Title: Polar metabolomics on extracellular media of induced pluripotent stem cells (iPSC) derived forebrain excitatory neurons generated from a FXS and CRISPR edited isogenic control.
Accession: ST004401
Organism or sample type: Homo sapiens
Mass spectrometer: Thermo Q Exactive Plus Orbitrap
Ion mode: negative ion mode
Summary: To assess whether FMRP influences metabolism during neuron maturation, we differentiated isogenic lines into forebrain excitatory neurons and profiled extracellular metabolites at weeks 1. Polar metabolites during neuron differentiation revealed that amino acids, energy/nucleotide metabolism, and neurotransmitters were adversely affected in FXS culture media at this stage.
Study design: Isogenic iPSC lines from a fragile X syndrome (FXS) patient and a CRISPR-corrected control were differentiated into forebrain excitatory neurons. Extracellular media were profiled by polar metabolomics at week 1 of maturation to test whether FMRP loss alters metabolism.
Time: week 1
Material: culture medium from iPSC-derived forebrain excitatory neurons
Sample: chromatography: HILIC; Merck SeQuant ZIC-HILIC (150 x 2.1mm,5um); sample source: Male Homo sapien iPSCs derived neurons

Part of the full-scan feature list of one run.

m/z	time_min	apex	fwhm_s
207.012	2.38	1.5e5	9
107.049	2.38	5.7e4	7
79.956	2.38	5.4e4	7
137.940	2.38	5.1e4	19
100.984	2.38	4.0e4	7
229.108	2.38	3.8e4	7
398.338	2.38	3.2e4	4
498.013	2.38	2.1e5	7
350.028	2.38	9.6e4	9
482.070	2.40	8.2e4	8
163.112	2.40	7.5e4	14
93.019	2.40	5.9e4	10
221.104	2.40	4.5e4	10
227.057	2.40	3.0e4	6
248.973	2.40	2.9e4	6
438.080	2.41	2.9e4	9
89.013	2.43	2.4e5	60
186.113	2.43	2.2e5	7
171.102	2.43	1.2e5	23
458.145	2.43	1.1e5	9
149.054	2.43	9.6e4	40
154.086	2.43	9.5e4	23
126.019	2.43	8.0e4	22
122.054	2.43	7.4e4	22
174.041	2.43	7.2e4	17
264.147	2.43	7.0e4	7
170.072	2.43	7.0e4	22
187.098	2.43	6.8e4	26
155.045	2.43	6.0e4	7
148.070	2.43	5.6e4	7
684.221	2.43	5.3e4	6
215.105	2.43	5.1e4	16
199.081	2.43	5.1e4	23
153.066	2.43	4.8e4	17
125.071	2.43	4.4e4	9
221.068	2.43	4.1e4	7
192.041	2.43	3.7e4	6
253.217	2.43	3.1e4	16
273.125	2.43	1.9e5	6
466.114	2.43	4.0e4	6
259.095	2.43	3.7e4	47
214.144	2.45	1.8e5	6
151.062	2.45	1.7e5	37
148.062	2.45	1.6e5	47
172.051	2.45	1.1e5	22
106.036	2.45	1.0e5	20
146.046	2.45	1.0e5	22
123.030	2.45	1.0e5	22
93.045	2.45	9.0e4	19
249.089	2.45	8.9e4	34
106.048	2.45	8.7e4	60
189.089	2.45	8.5e4	42
178.073	2.45	7.6e4	17
137.071	2.45	7.4e4	24
190.081	2.45	7.2e4	7
195.067	2.45	6.9e4	37
226.084	2.45	6.8e4	11
116.034	2.45	6.6e4	13
207.088	2.45	6.6e4	34
137.054	2.45	6.6e4	14
141.030	2.45	6.5e4	16
141.020	2.45	6.0e4	19
176.065	2.45	6.0e4	14
192.077	2.45	5.9e4	22
160.087	2.45	5.9e4	9
149.071	2.45	5.8e4	13
151.070	2.45	5.7e4	23
175.025	2.45	5.7e4	7
72.992	2.45	5.6e4	7
152.082	2.45	5.6e4	29
168.077	2.45	5.5e4	7
192.089	2.45	5.5e4	20
180.041	2.45	5.2e4	17
96.044	2.45	5.2e4	14
234.100	2.45	5.0e4	11
139.062	2.45	4.9e4	30
175.098	2.45	4.6e4	20
127.014	2.45	4.5e4	13
308.127	2.45	4.5e4	9
103.029	2.45	4.0e4	9
228.052	2.45	3.6e4	10
228.100	2.45	3.5e4	4
260.115	2.45	3.4e4	13
232.120	2.45	3.4e4	16
256.156	2.45	3.3e4	6
337.116	2.46	4.3e4	7
218.082	2.48	2.0e5	6
116.901	2.48	7.0e4	6
199.098	2.48	6.5e4	17
168.041	2.48	6.0e4	22
236.094	2.48	5.8e4	10
176.093	2.48	5.6e4	17
217.109	2.48	5.5e4	9
85.065	2.48	5.2e4	6
100.984	2.48	5.1e4	11
157.086	2.48	4.8e4	9
235.074	2.48	4.6e4	19
194.905	2.48	4.1e4	7
229.156	2.48	3.8e4	6
225.078	2.48	3.5e4	11
241.072	2.48	3.3e4	14
257.240	2.48	3.3e4	7
235.084	2.48	3.2e4	4
508.123	2.48	3.1e4	6
238.093	2.48	3.1e4	6
281.108	2.50	9.0e4	6
153.041	2.50	6.0e4	7
215.068	2.50	5.9e4	16
128.071	2.50	5.3e4	20
124.039	2.50	5.0e4	10
109.051	2.52	6.3e4	13
241.121	2.52	5.0e4	46
162.041	2.52	4.3e4	7
245.116	2.52	3.4e4	13
166.887	2.55	1.8e5	13
226.891	2.55	1.5e5	11
118.899	2.55	9.7e4	9
103.039	2.55	3.2e4	7
559.992	2.55	3.2e4	9
161.899	2.57	7.4e4	13
867.225	2.57	6.9e4	10
73.016	2.57	5.7e4	14
561.989	2.57	2.8e4	11
398.066	2.60	2.1e5	43
95.979	2.60	4.9e4	30
99.522	2.60	4.6e4	34
78.956	2.60	4.6e4	14
150.041	2.60	4.2e4	6
398.160	2.60	4.2e4	9
226.092	2.60	3.8e4	27
398.060	2.60	1.9e5	45
579.129	2.60	5.2e4	12
398.045	2.60	3.9e4	9
609.176	2.62	7.2e4	65
137.940	2.62	5.9e4	66
192.066	2.62	4.4e4	7
220.101	2.62	3.4e4	11
398.337	2.62	3.0e4	17
337.108	2.62	2.9e4	6
401.095	2.64	6.9e4	45
151.039	2.64	5.7e4	20
198.539	2.64	4.4e4	14
216.052	2.64	3.2e4	6
397.832	2.65	3.6e4	36
123.044	2.67	1.0e5	206
819.166	2.67	9.0e4	40
84.019	2.67	7.9e4	20
104.974	2.67	6.2e4	13
88.578	2.67	5.0e4	14
147.075	2.67	4.4e4	6
430.076	2.67	3.1e4	10
372.063	2.69	3.8e4	14
140.951	2.71	1.8e5	14
142.948	2.71	1.2e5	13
136.990	2.71	4.9e4	13
371.060	2.72	2.0e5	16
398.342	2.72	3.2e4	9
328.046	2.74	7.7e4	37
163.112	2.74	7.5e4	27
215.057	2.74	6.0e4	47
186.067	2.74	5.2e4	23
208.062	2.74	4.9e4	9
150.041	2.74	4.1e4	6
124.039	2.74	4.1e4	9
372.108	2.74	4.0e4	26
398.130	2.74	3.4e4	23
233.068	2.74	3.3e4	6
236.124	2.74	3.3e4	4
229.092	2.74	3.1e4	7
117.020	2.76	1.8e5	16
115.029	2.76	1.1e5	45
106.036	2.76	8.0e4	20
96.044	2.76	7.1e4	6
214.109	2.76	5.9e4	14
72.992	2.76	5.8e4	26
168.077	2.76	5.7e4	13
166.017	2.76	5.3e4	11
186.041	2.76	4.9e4	20
170.072	2.76	4.8e4	7
160.087	2.76	4.5e4	6
134.059	2.76	4.3e4	10
110.071	2.76	4.3e4	10
92.013	2.76	3.9e4	7
254.080	2.76	3.6e4	6
248.973	2.76	3.6e4	6
238.093	2.76	3.2e4	9
91.021	2.79	2.1e5	27
336.132	2.79	1.4e5	24
184.097	2.79	9.9e4	43
178.073	2.79	6.9e4	22
136.998	2.79	5.4e4	24
124.014	2.79	5.2e4	10
179.093	2.79	4.7e4	6
171.030	2.79	4.5e4	14
214.092	2.79	4.2e4	10
100.984	2.81	6.1e4	40
229.084	2.83	1.3e5	20
93.027	2.83	5.4e4	16
71.012	2.83	4.8e4	14
224.057	2.83	4.1e4	16
